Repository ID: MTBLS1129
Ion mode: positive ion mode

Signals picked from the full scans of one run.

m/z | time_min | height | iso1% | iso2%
915.452 | 2.71 | 4.3e3 | - | -
800.770 | 2.71 | 4.2e3 | - | -
826.796 | 2.71 | 4.2e3 | - | -
637.688 | 2.71 | 4.1e3 | - | -
797.360 | 2.71 | 4.1e3 | - | -
953.952 | 2.71 | 3.9e3 | 70 | -
770.748 | 2.71 | 3.8e3 | - | -
800.979 | 2.71 | 3.8e3 | - | -
207.125 | 2.71 | 3.6e3 | - | -
915.198 | 2.71 | 3.6e3 | 87 | -
838.182 | 2.71 | 3.6e3 | - | -
630.698 | 2.71 | 3.6e3 | - | -
967.431 | 2.71 | 3.5e3 | - | -
770.948 | 2.71 | 3.3e3 | - | -
827.191 | 2.71 | 3.3e3 | - | -
506.627 | 2.71 | 3.3e3 | 115 | -
774.550 | 2.71 | 3.3e3 | - | -
709.370 | 2.71 | 3.2e3 | - | -
441.233 | 2.71 | 1.2e4 | 25 | -
461.263 | 2.71 | 9.7e3 | - | -
461.017 | 2.71 | 8.4e3 | 53 | -
684.359 | 2.71 | 8.2e3 | - | -
793.779 | 2.71 | 8.1e3 | - | -
684.558 | 2.71 | 7.4e3 | - | -
789.775 | 2.71 | 6.8e3 | - | -
493.783 | 2.71 | 6.7e3 | 58 | -
570.475 | 2.71 | 6.6e3 | - | -
789.982 | 2.71 | 6.5e3 | - | -
755.366 | 2.71 | 6.4e3 | - | -
755.767 | 2.71 | 4.7e3 | - | -
329.526 | 2.71 | 4.7e3 | 59 | -
684.158 | 2.71 | 4.3e3 | - | -
640.327 | 2.71 | 4.3e3 | 68 | -
709.086 | 2.71 | 3.4e3 | - | -
282.903 | 2.71 | 3.2e3 | - | -
749.123 | 2.72 | 1.2e4 | 118 | -
755.565 | 2.72 | 6.0e3 | - | -
684.755 | 2.72 | 5.7e3 | - | -
570.802 | 2.72 | 5.6e3 | - | -
789.581 | 2.72 | 5.4e3 | - | -
346.198 | 2.72 | 5.1e3 | - | -
790.182 | 2.72 | 4.9e3 | - | -
570.299 | 2.72 | 3.9e3 | - | -
826.994 | 2.72 | 3.7e3 | - | -
486.584 | 2.72 | 3.6e3 | - | -
684.962 | 2.72 | 3.5e3 | - | -
749.370 | 2.72 | 1.7e4 | 48 | -
570.637 | 2.72 | 6.9e3 | - | -
511.506 | 2.72 | 5.1e3 | 87 | -
920.450 | 2.73 | 1.2e4 | - | -
743.753 | 2.73 | 1.2e4 | - | -
743.555 | 2.73 | 1.1e4 | - | -
743.952 | 2.73 | 9.1e3 | - | -
744.157 | 2.73 | 7.3e3 | - | -
511.758 | 2.73 | 6.4e3 | - | -
743.352 | 2.73 | 4.8e3 | 70 | -
682.007 | 2.73 | 3.6e3 | - | -
573.310 | 2.73 | 3.5e3 | 69 | -
736.564 | 2.73 | 2.6e4 | - | -
919.701 | 2.73 | 2.2e4 | 96 | -
735.764 | 2.73 | 2.1e4 | 58 | -
919.451 | 2.73 | 1.0e4 | - | -
272.933 | 2.73 | 8.1e3 | - | -
491.932 | 2.73 | 5.7e3 | 68 | -
929.188 | 2.73 | 4.9e3 | 83 | -
732.759 | 2.73 | 4.5e3 | - | -
751.338 | 2.73 | 3.6e3 | - | -
622.800 | 2.73 | 3.4e3 | 62 | -
929.436 | 2.74 | 4.8e3 | - | -
732.564 | 2.74 | 3.9e3 | - | -
587.312 | 2.74 | 3.9e3 | - | -
478.238 | 2.74 | 1.7e4 | 58 | -
478.491 | 2.74 | 1.6e4 | - | -
637.312 | 2.74 | 7.4e3 | 87 | -
231.904 | 2.74 | 5.2e3 | - | -
413.883 | 2.74 | 5.2e3 | - | -
545.479 | 2.74 | 4.4e3 | - | -
487.726 | 2.74 | 3.3e3 | 59 | -
539.284 | 2.75 | 7.7e3 | - | -
431.029 | 2.75 | 7.6e3 | - | -
681.599 | 2.75 | 4.3e3 | - | -
717.699 | 2.75 | 4.3e3 | 127 | -
545.681 | 2.75 | 4.2e3 | - | -
506.270 | 2.75 | 4.1e3 | 59 | -
548.268 | 2.75 | 4.0e3 | 44 | -
545.281 | 2.75 | 3.6e3 | - | -
538.781 | 2.75 | 2.6e4 | 5 | -
538.531 | 2.75 | 2.2e4 | 80 | -
415.253 | 2.75 | 1.0e4 | 19 | -
431.231 | 2.75 | 8.4e3 | - | -
431.428 | 2.75 | 5.9e3 | - | -
506.520 | 2.75 | 3.8e3 | - | -
453.206 | 2.75 | 3.7e3 | - | -
400.584 | 2.75 | 3.3e3 | 72 | -
688.770 | 2.76 | 6.2e3 | 67 | -
789.388 | 2.76 | 4.0e3 | - | -
255.010 | 2.76 | 3.6e3 | - | -
263.138 | 2.76 | 3.6e3 | - | -
343.131 | 2.77 | 9.3e3 | 17 | -
397.223 | 2.77 | 7.5e3 | - | -
356.686 | 2.78 | 4.3e3 | - | -
236.073 | 2.78 | 4.1e3 | - | -
397.730 | 2.78 | 3.5e3 | - | -
911.941 | 2.78 | 6.5e3 | 93 | -
218.977 | 2.78 | 4.7e3 | - | -
465.967 | 2.78 | 3.2e3 | 52 | -
441.788 | 2.79 | 1.5e4 | 48 | -
882.565 | 2.79 | 8.7e3 | 50 | -
294.862 | 2.79 | 6.1e3 | - | -
257.979 | 2.79 | 5.4e3 | - | -
305.152 | 2.80 | 8.4e3 | 35 | -
533.784 | 2.80 | 5.9e3 | - | -
613.293 | 2.80 | 3.3e3 | 68 | -
640.338 | 2.81 | 9.8e3 | - | -
609.294 | 2.81 | 8.9e3 | 45 | -
640.136 | 2.81 | 8.7e3 | - | -
639.940 | 2.81 | 5.5e3 | - | -
640.538 | 2.81 | 5.4e3 | - | -
438.545 | 2.81 | 4.9e3 | - | -
443.270 | 2.81 | 4.0e3 | 73 | -
409.195 | 2.81 | 8.8e3 | 64 | -
438.206 | 2.81 | 5.7e3 | - | -
533.620 | 2.81 | 4.4e3 | 64 | -
89.507 | 2.82 | 3.4e3 | - | -
273.095 | 2.82 | 5.6e3 | - | -
578.304 | 2.82 | 5.1e3 | 88 | -
236.999 | 2.82 | 4.7e3 | - | -
459.277 | 2.83 | 4.7e3 | - | -
168.024 | 2.83 | 4.3e3 | - | -
481.260 | 2.84 | 2.2e4 | 19 | 5
218.977 | 2.84 | 4.4e3 | - | -
231.907 | 2.84 | 6.6e3 | - | -
416.227 | 2.85 | 3.9e3 | - | -
272.936 | 2.85 | 8.0e3 | - | -
257.979 | 2.85 | 5.6e3 | - | -
533.079 | 2.86 | 6.0e3 | - | -
666.346 | 2.86 | 4.8e3 | - | -
532.876 | 2.86 | 4.2e3 | - | -
594.614 | 2.86 | 2.0e4 | 92 | -
118.122 | 2.86 | 7.0e3 | - | -
455.698 | 2.86 | 5.3e3 | - | -
666.099 | 2.86 | 4.9e3 | 49 | -
533.280 | 2.86 | 4.7e3 | - | -
847.896 | 2.86 | 3.8e3 | 97 | -
552.892 | 2.86 | 3.4e3 | - | -
434.192 | 2.87 | 6.3e3 | - | -
578.252 | 2.87 | 6.2e3 | 73 | -
469.750 | 2.87 | 5.3e3 | - | -
455.952 | 2.87 | 4.5e3 | 33 | -
607.258 | 2.87 | 4.2e3 | 69 | -
434.440 | 2.87 | 4.0e3 | - | -
393.200 | 2.87 | 1.9e4 | 38 | -
523.936 | 2.87 | 8.7e3 | 101 | -
469.500 | 2.87 | 4.2e3 | 64 | -
393.452 | 2.88 | 1.5e4 | - | -
520.798 | 2.88 | 4.1e3 | 64 | -
520.806 | 2.89 | 4.0e3 | 67 | -
475.325 | 2.90 | 5.1e3 | - | -
502.265 | 2.90 | 3.5e3 | - | -
502.513 | 2.90 | 3.3e3 | 36 | -
520.331 | 2.91 | 1.9e4 | 21 | -
525.288 | 2.91 | 1.3e4 | - | -
282.903 | 2.91 | 3.5e3 | - | -
564.228 | 2.91 | 4.0e3 | - | -
257.975 | 2.92 | 5.4e3 | - | -
129.978 | 2.92 | 4.3e3 | - | -
212.117 | 2.92 | 4.1e3 | - | -
236.070 | 2.92 | 3.8e3 | - | -
255.945 | 2.93 | 1.6e4 | - | -
272.936 | 2.93 | 9.0e3 | - | -
506.505 | 2.93 | 6.8e3 | - | -
218.977 | 2.93 | 4.5e3 | - | -
304.210 | 2.93 | 3.5e3 | - | -
506.758 | 2.94 | 7.1e3 | 57 | -
532.614 | 2.94 | 4.4e3 | 96 | -
507.463 | 2.94 | 4.0e3 | - | -
633.819 | 2.94 | 3.9e3 | 94 | -
634.069 | 2.94 | 5.8e3 | 46 | -
448.214 | 2.95 | 6.4e3 | - | -
578.304 | 2.96 | 4.1e3 | 75 | -
463.050 | 2.96 | 3.5e3 | - | -
578.556 | 2.96 | 4.7e3 | - | -
218.974 | 2.96 | 4.7e3 | - | -
462.849 | 2.96 | 3.3e3 | - | -
745.712 | 2.97 | 7.8e3 | 119 | -
185.113 | 2.97 | 5.5e3 | - | -
564.359 | 2.97 | 1.3e4 | 24 | -
276.126 | 2.98 | 1.0e4 | - | -
257.975 | 2.98 | 5.4e3 | - | -
255.010 | 2.98 | 4.0e3 | - | -
282.903 | 2.98 | 3.5e3 | - | -
612.333 | 2.98 | 1.2e4 | 28 | -
325.645 | 2.98 | 4.8e3 | - | -
374.227 | 2.98 | 4.3e3 | - | -
236.073 | 2.98 | 3.8e3 | - | -
666.943 | 2.99 | 5.5e3 | - | -
555.791 | 2.99 | 5.4e3 | - | -
549.244 | 2.99 | 4.4e3 | 56 | -
555.289 | 2.99 | 4.2e3 | - | -
236.070 | 2.99 | 3.8e3 | - | -
